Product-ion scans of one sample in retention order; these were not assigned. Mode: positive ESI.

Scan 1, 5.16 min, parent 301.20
84.17 : 385 | 85.18 : 214 | 100.12 : 209 | 102.17 : 627 | 112.11 : 59 | 138.15 : 53 | 140.13 : 26 | 154.14 : 59 | 165.16 : 88 | 184.14 : 78 | 201.17 : 1000 | 202.17 : 86 | 283.15 : 40

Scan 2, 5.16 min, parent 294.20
70.17 : 137 | 84.17 : 461 | 88.16 : 415 | 100.12 : 287 | 102.17 : 656 | 112.11 : 88 | 116.11 : 22 | 123.16 : 22 | 140.13 : 71 | 154.14 : 137 | 165.16 : 90 | 168.15 : 51 | 170.13 : 77 | 184.14 : 59 | 187.15 : 430 | 194.16 : 136 | 201.17 : 1000 | 202.17 : 93 | 244.69 : 26 | 283.15 : 50 | 294.20 : 36

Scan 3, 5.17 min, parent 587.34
70.17 : 36 | 84.17 : 165 | 85.18 : 19 | 88.16 : 104 | 100.12 : 79 | 102.17 : 159 | 112.11 : 27 | 123.16 : 12 | 138.15 : 30 | 140.13 : 41 | 151.15 : 18 | 154.14 : 94 | 165.16 : 76 | 169.15 : 63 | 183.16 : 87 | 185.18 : 12 | 187.15 : 346 | 188.16 : 29 | 201.17 : 423 | 202.17 : 41 | 267.16 : 15 | 269.14 : 28 | 283.16 : 64 | 387.24 : 59 | 401.25 : 30 | 585.36 : 52 | 587.34 : 1000 | 587.66 : 14

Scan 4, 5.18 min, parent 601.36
84.17 : 206 | 85.18 : 26 | 100.12 : 86 | 102.17 : 211 | 112.11 : 30 | 138.15 : 41 | 140.13 : 16 | 154.14 : 76 | 165.16 : 102 | 168.15 : 40 | 183.16 : 133 | 201.17 : 625 | 202.17 : 60 | 219.17 : 15 | 283.16 : 90 | 301.16 : 16 | 401.25 : 93 | 501.26 : 13 | 601.36 : 1000 | 601.68 : 14

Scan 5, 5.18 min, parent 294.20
70.17 : 135 | 84.17 : 414 | 88.16 : 362 | 102.17 : 664 | 112.11 : 75 | 123.16 : 25 | 137.17 : 53 | 140.13 : 82 | 154.14 : 111 | 168.15 : 97 | 170.13 : 76 | 187.15 : 418 | 193.17 : 61 | 194.16 : 127 | 201.17 : 1000 | 202.17 : 108 | 267.16 : 30 | 283.15 : 35 | 294.20 : 34

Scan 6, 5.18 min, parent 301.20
84.17 : 377 | 85.18 : 175 | 100.12 : 177 | 102.17 : 607 | 112.11 : 53 | 138.15 : 51 | 140.13 : 21 | 154.14 : 66 | 165.16 : 73 | 168.15 : 32 | 184.14 : 74 | 201.17 : 1000 | 202.17 : 95 | 283.16 : 52

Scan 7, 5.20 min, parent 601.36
84.17 : 220 | 85.18 : 29 | 100.12 : 99 | 102.17 : 230 | 112.11 : 33 | 137.17 : 26 | 138.15 : 48 | 140.13 : 17 | 154.14 : 85 | 165.16 : 109 | 168.15 : 42 | 183.16 : 143 | 201.17 : 610 | 202.17 : 67 | 219.17 : 18 | 283.16 : 99 | 301.16 : 17 | 401.25 : 101 | 501.26 : 14 | 601.36 : 1000 | 601.68 : 14

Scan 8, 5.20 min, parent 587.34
70.17 : 36 | 84.17 : 313 | 86.19 : 85 | 88.16 : 77 | 100.12 : 211 | 102.17 : 257 | 112.11 : 57 | 138.15 : 47 | 140.13 : 40 | 154.14 : 122 | 165.16 : 100 | 168.15 : 562 | 183.16 : 194 | 185.18 : 139 | 187.15 : 260 | 201.17 : 602 | 267.16 : 246 | 283.16 : 92 | 285.17 : 32 | 367.25 : 34 | 385.26 : 151 | 401.25 : 24 | 585.36 : 1000 | 587.34 : 782

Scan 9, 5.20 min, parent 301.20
84.17 : 390 | 85.18 : 196 | 100.12 : 190 | 102.17 : 613 | 112.11 : 59 | 138.15 : 50 | 154.14 : 63 | 165.16 : 75 | 184.14 : 83 | 201.17 : 1000 | 202.17 : 83 | 219.17 : 24 | 283.16 : 49

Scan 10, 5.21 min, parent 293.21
72.14 : 46 | 84.17 : 562 | 100.12 : 620 | 102.17 : 932 | 112.11 : 125 | 119.19 : 59 | 134.14 : 26 | 138.15 : 53 | 165.16 : 100 | 168.15 : 460 | 185.18 : 128 | 187.16 : 93 | 193.17 : 330 | 201.17 : 1000 | 267.16 : 188 | 283.15 : 45 | 293.21 : 108

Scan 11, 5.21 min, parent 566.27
70.17 : 334 | 86.19 : 55 | 112.16 : 333 | 115.16 : 348 | 136.14 : 708 | 144.14 : 667 | 157.16 : 77 | 178.14 : 647 | 206.12 : 105 | 300.20 : 391 | 303.17 : 69 | 522.29 : 842 | 566.28 : 1000

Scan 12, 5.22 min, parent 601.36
84.17 : 209 | 85.18 : 26 | 100.12 : 91 | 102.17 : 214 | 103.17 : 12 | 112.11 : 34 | 138.15 : 42 | 140.13 : 18 | 154.14 : 74 | 165.16 : 100 | 168.15 : 37 | 183.16 : 136 | 201.17 : 584 | 202.17 : 62 | 219.17 : 15 | 283.15 : 94 | 301.16 : 16 | 401.25 : 97 | 501.26 : 14 | 601.36 : 1000 | 601.68 : 15

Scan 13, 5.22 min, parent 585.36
70.17 : 19 | 84.17 : 238 | 86.19 : 76 | 88.16 : 25 | 100.12 : 162 | 102.17 : 204 | 112.11 : 30 | 129.17 : 12 | 138.15 : 28 | 154.14 : 65 | 165.16 : 71 | 168.15 : 520 | 183.16 : 159 | 185.18 : 135 | 187.15 : 96 | 201.17 : 404 | 267.16 : 269 | 283.16 : 62 | 285.17 : 35 | 286.24 : 17 | 385.26 : 161 | 585.36 : 1000

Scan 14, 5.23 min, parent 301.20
84.17 : 401 | 85.18 : 186 | 100.12 : 194 | 102.17 : 609 | 112.11 : 63 | 138.15 : 55 | 154.14 : 61 | 165.16 : 78 | 168.15 : 33 | 184.14 : 87 | 201.17 : 1000 | 202.17 : 89 | 283.15 : 47

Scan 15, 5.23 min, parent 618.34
70.17 : 40 | 84.17 : 200 | 100.16 : 358 | 102.17 : 155 | 129.17 : 49 | 154.14 : 350 | 165.16 : 79 | 182.13 : 300 | 184.14 : 76 | 200.13 : 1000 | 201.17 : 702 | 219.17 : 239 | 239.10 : 60 | 283.15 : 136 | 320.18 : 145 | 400.22 : 440 | 419.26 : 457 | 618.34 : 537

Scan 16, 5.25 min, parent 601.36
84.17 : 207 | 85.18 : 25 | 100.12 : 95 | 102.17 : 215 | 103.17 : 12 | 112.11 : 32 | 138.15 : 43 | 140.13 : 16 | 154.14 : 78 | 165.16 : 105 | 168.15 : 38 | 183.16 : 135 | 184.14 : 71 | 201.17 : 561 | 202.17 : 61 | 219.17 : 14 | 283.15 : 94 | 301.16 : 16 | 401.25 : 99 | 601.36 : 1000 | 601.68 : 15

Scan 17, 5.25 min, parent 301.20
84.17 : 392 | 85.18 : 187 | 100.12 : 197 | 102.17 : 593 | 112.11 : 58 | 138.15 : 56 | 154.14 : 68 | 165.16 : 87 | 168.15 : 33 | 184.14 : 67 | 201.17 : 1000 | 202.17 : 91 | 283.15 : 45 | 301.20 : 20

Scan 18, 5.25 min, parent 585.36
70.17 : 136 | 84.17 : 388 | 86.19 : 188 | 102.17 : 303 | 112.16 : 58 | 136.14 : 96 | 138.15 : 46 | 154.14 : 122 | 166.14 : 174 | 168.15 : 594 | 177.15 : 64 | 183.16 : 225 | 185.17 : 156 | 201.17 : 752 | 267.16 : 306 | 283.15 : 166 | 385.26 : 166 | 500.28 : 54 | 583.27 : 129 | 585.36 : 1000

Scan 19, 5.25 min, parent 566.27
70.17 : 288 | 86.19 : 67 | 97.16 : 40 | 112.16 : 255 | 115.16 : 281 | 136.14 : 649 | 144.14 : 728 | 157.16 : 71 | 178.13 : 646 | 206.12 : 86 | 300.20 : 333 | 522.29 : 800 | 566.27 : 1000

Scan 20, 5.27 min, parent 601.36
84.17 : 212 | 85.18 : 29 | 100.12 : 98 | 102.17 : 228 | 103.17 : 13 | 112.11 : 33 | 137.17 : 26 | 138.15 : 45 | 140.13 : 19 | 154.14 : 86 | 165.16 : 110 | 166.14 : 49 | 168.15 : 42 | 183.16 : 146 | 184.14 : 68 | 201.17 : 576 | 202.17 : 70 | 219.17 : 15 | 283.15 : 100 | 301.16 : 16 | 401.25 : 106 | 601.36 : 1000 | 601.68 : 15

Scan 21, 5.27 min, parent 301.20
84.17 : 364 | 85.18 : 185 | 100.12 : 183 | 102.17 : 556 | 112.11 : 56 | 138.15 : 47 | 154.14 : 67 | 165.15 : 78 | 168.15 : 30 | 184.14 : 64 | 201.17 : 1000 | 202.17 : 91 | 283.15 : 46 | 301.20 : 25

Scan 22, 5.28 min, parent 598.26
70.17 : 38 | 84.17 : 330 | 100.12 : 158 | 102.17 : 356 | 112.11 : 47 | 115.16 : 38 | 136.14 : 95 | 138.15 : 72 | 140.13 : 38 | 154.14 : 117 | 165.16 : 174 | 168.15 : 61 | 178.14 : 110 | 183.16 : 219 | 201.17 : 1000 | 206.12 : 28 | 219.17 : 25 | 283.15 : 143 | 301.16 : 22 | 332.19 : 58 | 401.25 : 149 | 554.27 : 110 | 598.26 : 153

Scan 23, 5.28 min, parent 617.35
70.17 : 40 | 82.16 : 149 | 84.17 : 277 | 100.16 : 663 | 102.17 : 296 | 119.19 : 44 | 129.17 : 44 | 138.15 : 50 | 153.16 : 235 | 181.15 : 632 | 199.15 : 370 | 201.17 : 1000 | 219.17 : 400 | 283.15 : 193 | 301.16 : 166 | 399.24 : 499 | 419.26 : 673 | 501.26 : 168 | 617.35 : 796

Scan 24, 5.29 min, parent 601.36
84.17 : 225 | 85.18 : 30 | 100.12 : 102 | 102.17 : 236 | 103.17 : 14 | 112.11 : 36 | 122.17 : 12 | 137.17 : 27 | 138.15 : 47 | 140.13 : 19 | 154.14 : 89 | 165.16 : 116 | 166.14 : 51 | 168.15 : 42 | 183.16 : 151 | 184.14 : 64 | 201.17 : 563 | 202.17 : 71 | 219.17 : 15 | 283.15 : 107 | 284.16 : 16 | 301.16 : 17 | 401.25 : 114 | 601.36 : 1000 | 601.68 : 16

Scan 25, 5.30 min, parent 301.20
84.17 : 369 | 100.12 : 181 | 102.17 : 587 | 112.11 : 57 | 138.15 : 49 | 154.14 : 67 | 165.16 : 78 | 168.15 : 30 | 184.14 : 61 | 201.17 : 1000 | 202.17 : 93 | 283.15 : 50 | 301.20 : 24

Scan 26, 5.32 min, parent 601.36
84.17 : 237 | 85.18 : 34 | 100.12 : 117 | 102.17 : 267 | 103.17 : 15 | 112.11 : 41 | 122.17 : 13 | 137.17 : 30 | 138.15 : 56 | 140.13 : 22 | 154.14 : 100 | 165.16 : 130 | 166.14 : 60 | 168.15 : 51 | 183.16 : 175 | 184.14 : 75 | 201.17 : 603 | 202.17 : 81 | 219.17 : 17 | 283.16 : 124 | 284.16 : 17 | 301.16 : 19 | 401.25 : 136 | 402.25 : 28 | 601.36 : 1000 | 601.68 : 17

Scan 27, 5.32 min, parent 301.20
84.17 : 351 | 100.12 : 169 | 102.17 : 568 | 103.17 : 29 | 112.11 : 54 | 138.15 : 49 | 154.14 : 61 | 165.16 : 78 | 168.15 : 31 | 183.16 : 55 | 201.17 : 1000 | 202.17 : 96 | 283.15 : 48 | 301.20 : 22

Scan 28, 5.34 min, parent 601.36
84.17 : 279 | 85.18 : 49 | 100.12 : 171 | 102.17 : 359 | 103.17 : 22 | 112.11 : 63 | 122.17 : 19 | 137.17 : 45 | 138.15 : 81 | 140.13 : 31 | 154.14 : 148 | 165.16 : 194 | 166.14 : 86 | 168.15 : 77 | 183.16 : 256 | 184.14 : 108 | 201.17 : 724 | 201.35 : 15 | 202.17 : 116 | 219.17 : 25 | 283.16 : 184 | 284.16 : 25 | 301.16 : 28 | 401.25 : 210 | 402.25 : 42 | 601.36 : 1000 | 601.68 : 22

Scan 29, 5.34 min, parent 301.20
84.17 : 394 | 85.18 : 187 | 100.12 : 184 | 102.17 : 618 | 103.17 : 36 | 112.11 : 58 | 138.15 : 50 | 154.14 : 65 | 165.16 : 85 | 168.15 : 34 | 184.14 : 60 | 201.17 : 1000 | 202.17 : 98 | 283.15 : 49 | 301.20 : 22

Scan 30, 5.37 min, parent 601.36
84.17 : 265 | 85.18 : 43 | 100.12 : 146 | 102.17 : 321 | 103.17 : 19 | 112.11 : 55 | 122.17 : 15 | 137.17 : 38 | 138.15 : 71 | 140.13 : 27 | 154.14 : 126 | 165.16 : 164 | 166.14 : 73 | 168.15 : 64 | 183.16 : 217 | 184.14 : 91 | 201.17 : 673 | 202.17 : 99 | 219.17 : 21 | 283.15 : 158 | 284.16 : 22 | 301.16 : 24 | 401.25 : 178 | 402.25 : 35 | 601.36 : 1000 | 601.68 : 19

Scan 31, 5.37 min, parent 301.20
84.17 : 397 | 85.18 : 198 | 86.18 : 23 | 100.12 : 187 | 102.17 : 627 | 103.17 : 38 | 112.11 : 62 | 138.15 : 53 | 140.13 : 20 | 154.14 : 70 | 165.16 : 77 | 168.15 : 31 | 184.14 : 61 | 201.17 : 1000 | 202.17 : 97 | 283.15 : 48 | 301.20 : 21

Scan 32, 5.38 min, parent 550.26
70.17 : 188 | 86.19 : 90 | 112.16 : 256 | 115.16 : 431 | 127.10 : 1000 | 138.12 : 147 | 158.15 : 157 | 185.15 : 492 | 188.12 : 313 | 243.21 : 369 | 295.16 : 315 | 344.19 : 216 | 363.22 : 264 | 429.27 : 131 | 506.27 : 317 | 508.29 : 210

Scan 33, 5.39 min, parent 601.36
84.17 : 214 | 85.18 : 28 | 100.12 : 92 | 102.17 : 221 | 103.17 : 12 | 112.11 : 33 | 137.17 : 23 | 138.15 : 46 | 140.13 : 18 | 154.14 : 79 | 165.16 : 107 | 166.14 : 47 | 168.15 : 39 | 183.16 : 138 | 184.14 : 57 | 201.17 : 562 | 202.17 : 65 | 219.17 : 15 | 283.15 : 95 | 301.16 : 14 | 401.25 : 100 | 601.36 : 1000 | 601.68 : 15

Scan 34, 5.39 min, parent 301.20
84.17 : 360 | 86.18 : 22 | 100.12 : 170 | 102.17 : 561 | 112.11 : 54 | 138.15 : 48 | 140.13 : 22 | 154.14 : 65 | 165.15 : 74 | 183.16 : 56 | 201.17 : 1000 | 202.17 : 90 | 283.15 : 48 | 301.20 : 23

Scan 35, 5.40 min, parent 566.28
70.17 : 283 | 86.19 : 51 | 112.16 : 311 | 115.16 : 306 | 120.15 : 25 | 127.10 : 24 | 129.17 : 38 | 136.14 : 708 | 144.14 : 614 | 161.16 : 56 | 178.14 : 617 | 206.12 : 98 | 300.20 : 352 | 303.17 : 53 | 320.18 : 49 | 362.20 : 44 | 522.29 : 825 | 566.27 : 1000

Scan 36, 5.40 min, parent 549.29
70.17 : 117 | 86.19 : 51 | 112.16 : 116 | 115.16 : 187 | 127.10 : 257 | 129.17 : 41 | 138.12 : 61 | 175.17 : 144 | 185.14 : 133 | 188.12 : 174 | 215.12 : 38 | 235.14 : 63 | 243.21 : 176 | 260.13 : 33 | 295.16 : 114 | 344.19 : 86 | 363.22 : 135 | 429.27 : 65 | 506.27 : 143 | 549.28 : 1000

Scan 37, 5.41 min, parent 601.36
84.17 : 250 | 85.18 : 35 | 100.12 : 111 | 102.17 : 250 | 112.11 : 37 | 138.15 : 51 | 140.13 : 18 | 154.14 : 94 | 165.16 : 120 | 168.15 : 46 | 183.16 : 162 | 201.17 : 688 | 202.17 : 73 | 219.17 : 15 | 283.15 : 105 | 301.16 : 16 | 401.25 : 105 | 601.36 : 1000 | 601.68 : 14

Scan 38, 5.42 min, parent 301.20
84.17 : 429 | 100.12 : 191 | 102.17 : 693 | 112.11 : 60 | 138.15 : 57 | 140.13 : 23 | 154.14 : 63 | 165.16 : 74 | 184.14 : 59 | 201.17 : 1000 | 202.17 : 99 | 283.15 : 44 | 301.20 : 28

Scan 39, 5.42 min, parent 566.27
70.17 : 272 | 86.19 : 43 | 95.14 : 22 | 112.16 : 347 | 115.16 : 337 | 129.17 : 39 | 136.14 : 701 | 144.14 : 718 | 157.16 : 70 | 161.16 : 59 | 178.13 : 657 | 206.12 : 102 | 258.19 : 71 | 300.20 : 347 | 303.17 : 50 | 320.18 : 43 | 362.20 : 43 | 522.29 : 870 | 566.27 : 1000

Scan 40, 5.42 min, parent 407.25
70.17 : 21 | 86.19 : 341 | 100.19 : 78 | 120.15 : 76 | 128.17 : 914 | 136.14 : 43 | 174.16 : 40 | 230.17 : 129 | 245.22 : 219 | 249.19 : 27 | 287.22 : 1000 | 371.23 : 42 | 407.25 : 215

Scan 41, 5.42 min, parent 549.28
70.17 : 124 | 86.19 : 48 | 112.16 : 129 | 115.16 : 213 | 127.10 : 212 | 138.12 : 81 | 175.17 : 156 | 185.14 : 112 | 188.12 : 164 | 205.14 : 56 | 217.13 : 34 | 243.21 : 211 | 260.13 : 36 | 295.16 : 146 | 344.19 : 108 | 363.22 : 120 | 506.27 : 109 | 549.28 : 1000

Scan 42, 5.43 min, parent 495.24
70.17 : 77 | 84.17 : 197 | 109.15 : 79 | 115.16 : 41 | 126.17 : 207 | 129.17 : 110 | 138.12 : 121 | 159.15 : 80 | 189.18 : 506 | 229.13 : 51 | 309.18 : 180 | 375.23 : 101 | 495.24 : 1000

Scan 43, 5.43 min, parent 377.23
70.17 : 74 | 86.19 : 179 | 121.10 : 192 | 130.15 : 176 | 172.16 : 128 | 185.21 : 72 | 189.18 : 339 | 213.20 : 100 | 229.19 : 47 | 257.23 : 186 | 263.17 : 37 | 377.23 : 1000

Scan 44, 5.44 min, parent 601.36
84.17 : 320 | 85.18 : 40 | 100.12 : 135 | 102.17 : 315 | 112.11 : 48 | 138.15 : 58 | 140.13 : 28 | 154.14 : 106 | 165.16 : 143 | 168.15 : 52 | 183.16 : 196 | 201.17 : 848 | 202.17 : 92 | 219.17 : 22 | 283.15 : 126 | 301.16 : 19 | 401.25 : 112 | 601.36 : 1000

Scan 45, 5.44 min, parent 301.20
84.17 : 389 | 100.12 : 175 | 102.17 : 601 | 112.11 : 51 | 138.15 : 40 | 154.14 : 50 | 165.16 : 88 | 183.16 : 62 | 201.17 : 1000 | 202.17 : 103 | 283.15 : 53

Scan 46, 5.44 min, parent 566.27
70.17 : 322 | 86.19 : 70 | 95.14 : 26 | 98.14 : 23 | 112.16 : 379 | 115.16 : 347 | 120.15 : 31 | 129.17 : 40 | 136.14 : 716 | 144.14 : 683 | 157.16 : 71 | 161.16 : 61 | 178.14 : 727 | 206.12 : 104 | 221.13 : 22 | 258.19 : 74 | 300.20 : 379 | 303.17 : 48 | 320.18 : 40 | 362.20 : 47 | 522.29 : 913 | 566.27 : 1000

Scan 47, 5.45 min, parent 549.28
70.17 : 110 | 86.19 : 55 | 112.16 : 126 | 115.16 : 232 | 127.10 : 232 | 138.12 : 72 | 145.10 : 29 | 158.15 : 61 | 175.17 : 172 | 185.14 : 106 | 188.12 : 160 | 205.14 : 46 | 243.21 : 189 | 260.13 : 33 | 295.16 : 118 | 344.19 : 112 | 363.22 : 134 | 429.27 : 69 | 506.27 : 110 | 549.28 : 1000

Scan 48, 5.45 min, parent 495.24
70.17 : 107 | 84.17 : 204 | 109.15 : 60 | 115.16 : 44 | 126.17 : 193 | 129.17 : 88 | 138.12 : 105 | 159.15 : 84 | 189.18 : 504 | 229.13 : 35 | 309.18 : 193 | 375.23 : 93 | 495.24 : 1000

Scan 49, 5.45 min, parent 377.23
70.17 : 89 | 86.19 : 182 | 121.10 : 184 | 144.17 : 201 | 172.16 : 156 | 189.18 : 416 | 212.21 : 68 | 229.19 : 35 | 257.23 : 215 | 263.17 : 60 | 377.23 : 1000

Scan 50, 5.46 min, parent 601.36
84.17 : 366 | 100.12 : 145 | 102.17 : 360 | 112.11 : 51 | 138.15 : 74 | 140.13 : 27 | 154.14 : 131 | 165.16 : 157 | 168.15 : 64 | 183.16 : 206 | 201.17 : 978 | 202.17 : 90 | 219.17 : 26 | 283.15 : 144 | 301.16 : 25 | 401.25 : 125 | 601.36 : 1000

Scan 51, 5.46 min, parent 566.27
70.17 : 278 | 86.19 : 43 | 95.14 : 25 | 98.14 : 26 | 112.16 : 354 | 115.16 : 330 | 120.15 : 37 | 129.17 : 27 | 136.14 : 688 | 144.14 : 656 | 157.16 : 61 | 161.16 : 55 | 178.14 : 678 | 185.15 : 22 | 206.12 : 86 | 243.14 : 19 | 257.21 : 78 | 300.20 : 363 | 303.17 : 45 | 320.18 : 41 | 362.20 : 53 | 522.29 : 930 | 566.27 : 1000

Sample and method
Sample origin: Streptomyces sp.
Time: 6 days
Medium: R5A
Material: culture supernatant and cell pellet extract
Method: positive mode LC-MS/MS
Strain: SCSIO 001680 (strain 63)
Dataset: Streptomyces sp. SCSIO 001680 associated with nudibranch
Repository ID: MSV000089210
